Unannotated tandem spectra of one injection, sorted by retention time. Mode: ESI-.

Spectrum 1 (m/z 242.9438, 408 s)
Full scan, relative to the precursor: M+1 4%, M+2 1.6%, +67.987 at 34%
strong (>30%): 146.9604 174.9555
medium (5-30%): 118.9654

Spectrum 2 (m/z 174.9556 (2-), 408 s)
strong (>30%): 146.9603
medium (5-30%): 118.9652 174.9555

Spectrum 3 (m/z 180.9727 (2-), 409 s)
strong (>30%): 92.9927 112.9846 136.9828
medium (5-30%): 83.0239 180.9730

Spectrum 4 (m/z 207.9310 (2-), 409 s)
strong (>30%): 87.9242 103.9192
medium (5-30%): 88.9323 104.9267 105.9346 106.9426 118.9431 123.9454 179.9353

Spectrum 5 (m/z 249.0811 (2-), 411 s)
strong (>30%): 112.9846 213.1040
medium (5-30%): 137.0344 170.0975
weak (<5%): 169.0912

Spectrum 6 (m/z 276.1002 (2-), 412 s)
strong (>30%): 61.9872

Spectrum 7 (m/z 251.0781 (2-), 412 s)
strong (>30%): 213.1040
medium (5-30%): 137.0342 170.0972
weak (<5%): 213.0809 215.1075

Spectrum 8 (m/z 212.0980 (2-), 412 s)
strong (>30%): 137.0347 212.0976
medium (5-30%): 153.0521 168.0851 169.0914
weak (<5%): 122.0237 138.0409 152.0456 165.0967 170.0974 178.0253 194.0866

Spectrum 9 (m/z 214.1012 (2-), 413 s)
strong (>30%): 137.0349 138.0387 154.0559 170.0958 171.1013
medium (5-30%): 139.0443 153.0518 167.1065 169.0914 196.0961
weak (<5%): 123.0273 195.0898

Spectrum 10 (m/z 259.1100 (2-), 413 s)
strong (>30%): 213.1041
medium (5-30%): 56.8756 76.8898 77.2033 77.9282 78.6455 79.4150 96.3890 129.5636 137.0350 140.9082

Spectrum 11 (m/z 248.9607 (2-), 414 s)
strong (>30%): 213.1040
medium (5-30%): 112.9847 137.0349 170.0975
weak (<5%): 153.0518

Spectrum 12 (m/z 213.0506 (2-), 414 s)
strong (>30%): 137.0348 153.0519 169.0914 170.0977
medium (5-30%): 122.0236 138.0410 166.1029
weak (<5%): 195.0932

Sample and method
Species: Homo sapiens
Mass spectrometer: Thermo Q Exactive HF hybrid Orbitrap
Preparation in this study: Stool homogenized in methanol with deuterated SCFA internal standards, derivatized, reversed-phase C18 (BEH, 1.7 um) LC, Q Exactive HF negative mode targeted PRM, quantified against a null-matrix standard curve.
Time: infancy
Material: stool
Method: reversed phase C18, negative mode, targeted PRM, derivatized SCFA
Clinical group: no peanut allergy
Run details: treatment: control_infant
Title: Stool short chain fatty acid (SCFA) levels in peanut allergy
